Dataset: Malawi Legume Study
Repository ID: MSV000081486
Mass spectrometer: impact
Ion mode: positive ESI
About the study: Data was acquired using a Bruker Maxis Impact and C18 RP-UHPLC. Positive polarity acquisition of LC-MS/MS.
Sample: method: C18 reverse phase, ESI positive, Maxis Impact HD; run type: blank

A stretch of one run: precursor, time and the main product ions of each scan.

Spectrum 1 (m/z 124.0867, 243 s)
mz,intensity
124.087,100
120.979,5

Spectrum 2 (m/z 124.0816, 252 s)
mz,intensity
111.028,100
122.021,47

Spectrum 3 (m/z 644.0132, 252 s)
mz,intensity
644.010,100
540.015,16
641.047,13
80.950,12
365.104,11
532.876,11
370.720,10
428.870,10
215.019,10
373.894,10

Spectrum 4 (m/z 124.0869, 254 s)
mz,intensity
124.085,100
96.080,8
100.944,6
99.948,4

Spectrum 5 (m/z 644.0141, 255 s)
mz,intensity
644.007,100
641.014,23
149.064,11
249.008,10
622.018,10
168.038,10
174.009,10
269.121,10
383.256,10
286.933,9

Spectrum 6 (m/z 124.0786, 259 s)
mz,intensity
113.969,100
101.989,44

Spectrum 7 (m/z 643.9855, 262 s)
mz,intensity
602.026,100
601.990,75
337.102,64
641.991,55
561.054,52
640.988,52
286.238,48
510.017,46
560.602,46
195.003,43

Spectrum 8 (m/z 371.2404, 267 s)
mz,intensity
371.241,100
318.993,20
355.127,15
301.186,14
285.060,13
369.342,12
156.999,10
188.959,10
284.208,9
346.388,9

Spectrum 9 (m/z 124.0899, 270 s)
mz,intensity
124.086,100
82.063,5

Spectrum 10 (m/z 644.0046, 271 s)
mz,intensity
644.011,100
453.299,11
502.273,8
613.132,8
140.072,7
340.912,7
602.017,7
210.976,7
479.513,7
248.959,6

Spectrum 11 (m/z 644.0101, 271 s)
mz,intensity
644.013,100
312.312,11
409.014,8
304.954,7
640.992,7
641.287,7
334.112,7
324.913,7
436.966,7
464.918,7

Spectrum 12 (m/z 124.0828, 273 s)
mz,intensity
124.085,100
90.949,7
83.061,6
100.943,5
96.082,4

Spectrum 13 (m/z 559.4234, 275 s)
mz,intensity
541.388,100
117.091,89
175.136,56
542.402,42
559.430,30
484.735,29
414.021,28
455.062,27
438.144,26
205.033,25

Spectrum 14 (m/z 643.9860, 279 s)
mz,intensity
376.838,100
415.951,79
543.293,76
606.045,76
622.320,76
503.834,71
542.854,63
592.336,63
620.012,63
186.127,61

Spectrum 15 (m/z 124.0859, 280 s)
mz,intensity
124.087,100
83.060,4

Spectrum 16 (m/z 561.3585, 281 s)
mz,intensity
561.358,100
438.077,11
441.683,10
414.183,10
116.065,9
243.937,9
360.428,8
461.007,8
273.042,8
478.991,7

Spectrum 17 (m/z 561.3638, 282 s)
mz,intensity
561.358,100
412.373,11
108.052,10
362.025,9
469.045,9
381.305,8
426.512,8
476.973,8
378.951,8
490.914,8

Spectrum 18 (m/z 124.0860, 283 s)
mz,intensity
124.086,100
117.458,7

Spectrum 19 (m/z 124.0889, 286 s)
mz,intensity
124.088,100
79.053,4
90.946,4

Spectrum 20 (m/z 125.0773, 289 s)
mz,intensity
84.958,100
83.058,45

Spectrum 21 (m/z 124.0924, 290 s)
mz,intensity
109.926,100

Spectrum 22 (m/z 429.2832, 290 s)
mz,intensity
429.283,100
421.866,12
339.047,11
376.011,11
425.045,9
317.941,9
324.125,9
335.010,9
336.140,9
203.026,9

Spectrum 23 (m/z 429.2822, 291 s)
mz,intensity
429.280,100
421.005,10
266.854,10
401.942,8
338.010,8
374.374,7
343.083,6
346.954,6
387.261,6
173.034,6

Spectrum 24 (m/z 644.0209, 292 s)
mz,intensity
337.103,100
360.175,82
491.677,73
136.923,70
634.575,57
120.083,55
640.978,55
459.006,52
585.001,52
424.910,50

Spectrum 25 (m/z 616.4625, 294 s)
mz,intensity
245.937,100
243.940,80
247.932,80
540.000,78
616.456,76
393.971,51
246.922,50
477.993,50
413.979,47
475.989,43

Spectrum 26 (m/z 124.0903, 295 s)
mz,intensity
124.087,100
108.957,5
83.059,4

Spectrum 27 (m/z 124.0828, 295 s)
mz,intensity
113.035,100

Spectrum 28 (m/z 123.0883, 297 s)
mz,intensity
123.090,100
106.028,13
113.961,12

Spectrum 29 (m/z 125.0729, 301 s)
mz,intensity
84.961,100
89.054,47

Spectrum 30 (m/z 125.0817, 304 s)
mz,intensity
84.959,100
102.971,97
125.078,93
84.042,40
108.046,26

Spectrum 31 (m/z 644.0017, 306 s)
mz,intensity
644.008,100
286.065,11
641.287,10
522.178,10
615.169,9
155.015,8
620.197,8
179.070,8
455.183,8
622.134,8

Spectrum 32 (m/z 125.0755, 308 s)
mz,intensity
125.080,100
84.959,86
113.038,49
83.060,35

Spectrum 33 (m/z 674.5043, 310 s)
mz,intensity
674.497,100
349.260,74
117.091,73
657.495,45
225.077,32
540.602,31
480.462,30
133.000,29
536.908,28
664.576,28

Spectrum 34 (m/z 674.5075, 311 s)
mz,intensity
674.498,100
117.089,70
349.258,45
657.495,41
473.162,38
176.135,33
658.476,33
140.997,30
117.997,29
295.923,29

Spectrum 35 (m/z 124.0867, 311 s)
mz,intensity
124.086,100
82.927,4

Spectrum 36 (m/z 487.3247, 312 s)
mz,intensity
487.326,100
485.267,15
337.211,12
268.071,10
485.314,10
401.434,9
393.970,9
445.273,9
256.990,9
313.101,9

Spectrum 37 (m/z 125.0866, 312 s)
mz,intensity
125.085,100
84.961,94
83.060,37
108.047,24
120.980,19
109.059,13

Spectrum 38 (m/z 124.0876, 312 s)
mz,intensity
124.087,100
118.037,5

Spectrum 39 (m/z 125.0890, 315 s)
mz,intensity
125.085,100
84.959,34
85.048,17
108.033,14
84.044,14
107.058,11

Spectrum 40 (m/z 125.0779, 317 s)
mz,intensity
125.078,100
84.960,79
81.034,32
122.022,32
83.062,28
123.099,27
97.075,24

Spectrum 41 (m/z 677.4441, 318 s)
mz,intensity
677.441,100
337.106,13
191.101,11
664.042,10
136.075,9
276.096,9
365.139,9
597.128,9
200.023,8
671.295,8

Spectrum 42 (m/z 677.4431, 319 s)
mz,intensity
677.449,100
542.989,12
674.924,12
589.918,10
226.962,10
115.075,10
651.013,10
361.112,9
615.007,9
629.034,9

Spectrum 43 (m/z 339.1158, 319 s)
mz,intensity
337.102,100
271.073,6
278.948,5
212.961,5
337.025,5
130.887,4
168.040,4
158.992,4
253.930,4
297.069,4

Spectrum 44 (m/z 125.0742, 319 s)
mz,intensity
102.968,100
84.045,35
107.057,31

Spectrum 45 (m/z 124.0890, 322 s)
mz,intensity
124.087,100
122.042,2
96.016,2
84.043,2
107.062,2

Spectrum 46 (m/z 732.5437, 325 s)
mz,intensity
117.091,100
524.996,85
334.677,74
683.015,72
557.934,70
595.234,70
563.073,66
620.843,62
660.985,62
99.081,60

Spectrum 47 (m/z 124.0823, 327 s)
mz,intensity
120.980,100
78.038,59
100.953,49

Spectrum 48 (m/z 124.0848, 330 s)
mz,intensity
124.087,100
109.020,4
96.045,4

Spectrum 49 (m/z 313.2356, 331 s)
mz,intensity
313.234,100
149.059,34
311.148,7
273.882,5
189.121,5
311.263,5
279.236,4
107.085,4
269.211,4
311.077,4

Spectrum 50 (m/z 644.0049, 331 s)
mz,intensity
644.010,100
299.040,12
317.049,12
531.150,11
335.093,10
574.036,10
513.860,9
545.359,9
239.004,9
579.923,9

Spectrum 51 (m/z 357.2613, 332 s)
mz,intensity
357.263,100
355.280,13
220.021,9
125.101,8
282.923,7
292.948,7
172.950,7
341.256,7
249.943,5

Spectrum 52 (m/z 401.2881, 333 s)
mz,intensity
401.289,100
399.310,18
367.007,11
271.932,8
385.040,8
142.000,7
201.035,7
273.145,7
309.228,7
115.996,6

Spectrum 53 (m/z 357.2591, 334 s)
mz,intensity
357.260,100
352.125,10
224.935,10
297.145,10
96.919,10
156.997,9
310.138,9
296.031,9
220.930,8
311.024,8

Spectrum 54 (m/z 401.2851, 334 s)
mz,intensity
401.287,100
382.012,15
220.022,12
330.898,10
224.176,9
399.308,9
115.966,9
244.930,9
270.013,9
318.993,9

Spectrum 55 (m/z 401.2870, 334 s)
mz,intensity
401.288,100
101.060,10
153.082,9
246.057,9
333.108,8
213.967,7
234.943,7
377.250,7
379.203,7
380.871,7

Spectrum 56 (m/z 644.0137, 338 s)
mz,intensity
644.015,100
296.998,12
387.107,11
391.071,11
254.118,11
286.991,11
225.015,10
317.057,10
467.786,8
207.005,8

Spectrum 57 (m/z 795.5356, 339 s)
mz,intensity
795.541,100
484.152,10
524.821,9
738.962,9
792.601,9
538.507,8
766.913,8
438.906,8
195.938,8
299.254,7

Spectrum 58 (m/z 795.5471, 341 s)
mz,intensity
795.545,100
791.559,5
791.603,5
538.520,5
792.581,4
680.872,4
336.939,3
778.512,3
230.177,3
240.891,3

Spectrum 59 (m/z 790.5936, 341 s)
mz,intensity
184.071,100
790.585,83
175.128,40
166.057,38
125.002,32
402.801,31
357.107,28
216.931,27
644.030,26
765.644,26

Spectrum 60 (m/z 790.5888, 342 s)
mz,intensity
115.076,100
184.076,74
175.131,72
185.076,59
787.671,53
117.091,42
280.133,41
536.553,39
375.810,38
560.794,38

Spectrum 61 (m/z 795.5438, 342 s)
mz,intensity
795.545,100
791.588,5
538.517,4
205.198,2
786.641,2
329.181,2
242.121,2
86.094,2
349.245,2
754.981,2

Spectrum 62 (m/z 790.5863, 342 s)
mz,intensity
790.597,100
184.074,71
168.040,45
741.552,42
788.665,34
664.700,28
729.943,28
711.163,25
211.966,23
730.093,23

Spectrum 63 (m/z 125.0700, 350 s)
mz,intensity
84.960,100
91.010,34
102.023,24
111.996,24
107.009,18
108.099,18
102.974,17

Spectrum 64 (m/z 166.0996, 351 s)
mz,intensity
166.097,100
124.086,71
143.998,29
125.086,26
84.958,22
125.987,18
162.014,11
84.043,9
148.093,8
107.093,7

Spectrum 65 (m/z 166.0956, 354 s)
mz,intensity
166.098,100
124.086,42
84.959,18
143.996,14
125.985,8
102.969,7
149.075,6
162.008,5
81.042,5
144.091,5

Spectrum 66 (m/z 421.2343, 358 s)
mz,intensity
421.237,100
321.139,18
405.151,10
143.121,10
308.869,9
124.090,8
286.049,8
267.263,8
285.946,8
400.704,7

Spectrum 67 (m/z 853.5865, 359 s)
mz,intensity
853.587,100
184.073,10
381.269,9
586.634,9
771.572,9
831.003,8
321.179,8
390.011,8
829.586,8
104.040,7

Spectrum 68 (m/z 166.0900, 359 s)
mz,intensity
124.085,100
84.959,26
125.067,15
138.990,15
102.971,14
150.071,10
107.055,9
125.986,9
123.054,8
123.090,8

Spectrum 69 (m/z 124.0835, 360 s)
mz,intensity
124.086,100
83.063,2
82.102,2
107.061,1

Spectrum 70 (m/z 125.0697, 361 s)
mz,intensity
84.958,100
102.973,51

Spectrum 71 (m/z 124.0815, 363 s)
mz,intensity
124.087,100
123.090,8
123.046,2
123.281,2

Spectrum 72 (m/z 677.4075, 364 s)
mz,intensity
677.406,100
631.418,20
184.073,14
397.203,12
568.857,12
358.212,11
642.035,11
356.905,11
573.288,11
84.044,10

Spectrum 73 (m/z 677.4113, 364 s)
mz,intensity
677.408,100
538.520,22
631.397,18
382.024,13
536.519,13
674.457,13
614.009,10
632.392,10
568.767,9
537.508,9

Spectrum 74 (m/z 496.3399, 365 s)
mz,intensity
496.333,100
184.077,38
313.274,21
104.111,20
353.303,15
333.665,12
147.006,10
388.974,10
134.015,8
300.992,8

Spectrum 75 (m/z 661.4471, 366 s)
mz,intensity
661.450,100
317.061,13
522.530,11
439.737,9
386.082,9
622.012,9
461.960,8
486.798,8
601.089,8
659.392,8

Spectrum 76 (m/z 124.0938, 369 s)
mz,intensity
83.060,100

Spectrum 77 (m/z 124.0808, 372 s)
mz,intensity
124.086,100
124.042,13
123.092,10
123.855,3
122.990,3

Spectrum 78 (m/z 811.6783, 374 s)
mz,intensity
184.073,100
811.667,30
442.800,8
777.362,8
537.669,8
632.646,7
261.934,7
380.109,7
185.079,7
211.091,7

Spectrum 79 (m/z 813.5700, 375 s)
mz,intensity
184.073,100
811.663,40
552.540,23
811.551,11
142.027,11
757.749,10
355.061,10
267.056,9
459.235,9
185.077,9

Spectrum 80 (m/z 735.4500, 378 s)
mz,intensity
735.448,100
184.073,18
732.509,17
592.508,12
732.628,11
87.042,10
689.458,9
411.653,8
488.441,8
733.499,8

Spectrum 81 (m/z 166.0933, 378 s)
mz,intensity
124.085,100
166.096,69
87.023,10
143.994,8
148.019,8
111.054,7
125.085,7
95.062,7
107.060,5
125.072,4

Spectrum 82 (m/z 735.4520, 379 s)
mz,intensity
735.450,100
184.074,26
631.412,9
185.086,8
335.183,8
617.514,8
677.389,7
631.047,7
689.465,6
732.601,6

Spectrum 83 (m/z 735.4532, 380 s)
mz,intensity
735.455,100
184.070,18
642.938,11
621.120,10
590.380,9
166.024,8
612.001,8
145.090,7
373.822,7
264.962,7

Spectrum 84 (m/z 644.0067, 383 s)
mz,intensity
644.011,100
145.052,11
557.776,10
563.229,10
123.039,10
127.037,10
475.167,10
200.960,9
184.065,9
361.864,8

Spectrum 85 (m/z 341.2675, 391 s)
mz,intensity
341.265,100
339.114,13
339.258,13
202.080,9
163.153,8
265.059,7
318.013,7
161.131,7
125.033,7
163.082,7

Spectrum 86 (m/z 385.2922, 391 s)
mz,intensity
385.295,100
228.024,12
220.017,10
335.743,10
353.004,10
295.199,9
378.677,9
264.201,9
366.163,8
302.985,8

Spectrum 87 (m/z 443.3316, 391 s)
mz,intensity
443.335,100
181.082,8
441.315,8
440.843,7
316.162,6
181.126,6
324.335,6
338.382,6
420.013,6
198.947,5

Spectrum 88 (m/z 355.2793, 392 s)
mz,intensity
355.281,100
184.063,11
76.019,11
81.072,11
349.316,10
80.947,9
332.296,9
97.101,9
295.286,9
271.926,7

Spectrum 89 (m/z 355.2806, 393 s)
mz,intensity
355.282,100
117.073,12
128.153,10
331.149,10
90.972,9
109.065,9
195.102,9
288.915,9
209.042,8
143.073,8

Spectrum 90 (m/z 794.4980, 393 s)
mz,intensity
184.082,100
539.526,92
747.493,70
198.975,60
604.687,58
681.230,57
539.499,52
748.495,50
398.042,48
526.368,48

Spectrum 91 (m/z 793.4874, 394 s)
mz,intensity
793.496,100
184.072,25
747.482,13
538.515,10
231.098,9
748.509,9
614.977,9
791.581,9
124.034,8
332.180,7

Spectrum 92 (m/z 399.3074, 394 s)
mz,intensity
399.304,100
359.219,10
278.916,8
299.170,8
368.258,7
125.027,7
283.959,7
162.069,6
167.070,6
153.114,5

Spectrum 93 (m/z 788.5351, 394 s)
mz,intensity
184.074,100
87.045,15
786.650,15
567.420,11
510.227,10
135.002,10
165.067,10
145.088,9
747.479,9
341.215,9

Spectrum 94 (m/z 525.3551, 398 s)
mz,intensity
525.354,100
341.309,94
88.037,26
133.085,24
421.268,23
106.052,22
508.301,19
186.116,14
509.389,14
371.256,14

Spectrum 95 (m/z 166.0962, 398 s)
mz,intensity
166.096,100
124.087,75
125.091,11
84.961,8
123.968,7
124.065,6
162.011,5
151.001,5

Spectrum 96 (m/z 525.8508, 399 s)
mz,intensity
525.857,100
341.306,78
342.312,34
508.298,28
354.311,20
155.012,17
184.072,15
422.279,15
89.060,13
287.054,13

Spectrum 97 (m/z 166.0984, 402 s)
mz,intensity
166.096,100
124.086,72
148.086,14
125.092,12
138.099,8
143.994,6
105.067,5
162.006,5

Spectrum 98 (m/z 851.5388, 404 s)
mz,intensity
851.531,100
805.541,13
806.533,13
847.589,12
335.158,10
147.959,9
849.196,8
337.109,8
477.237,8
847.356,8

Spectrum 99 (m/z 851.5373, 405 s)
mz,intensity
851.534,100
847.602,11
805.543,9
184.073,8
747.490,7
821.480,6
459.201,6
807.523,6
805.508,6
847.841,6

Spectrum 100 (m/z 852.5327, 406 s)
mz,intensity
852.537,100
286.991,22
260.137,21
148.012,19
165.055,14
748.475,14
788.492,14
372.061,14
575.512,14
218.915,13
